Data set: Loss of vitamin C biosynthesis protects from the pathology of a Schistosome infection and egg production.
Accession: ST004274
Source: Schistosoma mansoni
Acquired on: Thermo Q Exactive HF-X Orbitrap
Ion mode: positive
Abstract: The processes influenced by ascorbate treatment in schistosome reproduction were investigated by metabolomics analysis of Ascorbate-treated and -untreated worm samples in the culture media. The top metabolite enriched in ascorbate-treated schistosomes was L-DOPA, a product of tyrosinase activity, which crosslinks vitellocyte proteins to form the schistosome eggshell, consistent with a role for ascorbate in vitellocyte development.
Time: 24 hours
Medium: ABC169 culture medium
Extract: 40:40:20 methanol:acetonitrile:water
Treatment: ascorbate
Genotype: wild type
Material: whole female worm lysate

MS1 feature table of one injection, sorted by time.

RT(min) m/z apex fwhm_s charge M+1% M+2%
10.26 211.107 5.6e4 33 - - -
10.26 441.979 5.1e4 9 - - -
10.28 744.767 2.0e5 18 - - -
10.28 152.070 1.4e5 13 - - -
10.28 156.040 1.3e5 17 - - -
10.28 230.963 1.2e5 12 - - -
10.28 127.050 1.1e5 21 - - -
10.28 272.017 9.8e4 23 - - -
10.28 160.901 7.3e4 13 - - -
10.28 156.083 5.8e4 9 - - -
10.28 350.118 4.9e4 9 - - -
10.30 206.152 2.7e5 21 - - -
10.30 118.089 2.3e5 9 - - -
10.30 109.076 2.0e5 9 - - -
10.30 118.062 1.8e5 9 - - -
10.30 819.043 1.8e5 15 - - -
10.30 128.953 1.8e5 14 - - -
10.30 194.084 1.4e5 33 - - -
10.30 910.049 1.2e5 23 - - -
10.32 104.070 2.1e6 121 - - -
10.32 112.087 1.4e6 18 - - -
10.32 204.153 3.9e5 9 - - -
10.32 744.858 1.6e5 22 - - -
10.32 744.952 1.5e5 5 - - -
10.32 818.942 1.3e5 25 - - -
10.32 745.043 1.2e5 29 - - -
10.32 295.093 1.1e5 7 - - -
10.32 246.938 9.1e4 9 - - -
10.32 190.049 4.4e4 18 - - -
10.34 315.079 5.4e5 6 - - -
10.34 92.070 1.1e5 14 - - -
10.34 265.131 1.0e5 14 - - -
10.34 213.123 8.7e4 21 - - -
10.34 154.044 7.3e4 12 - - -
10.34 140.107 5.3e4 21 - - -
10.35 463.146 2.3e5 12 - - -
10.35 299.084 1.2e5 15 - - -
10.37 258.109 8.0e5 5 - - -
10.37 187.000 4.9e5 10 - - -
10.37 259.092 3.9e5 12 - - -
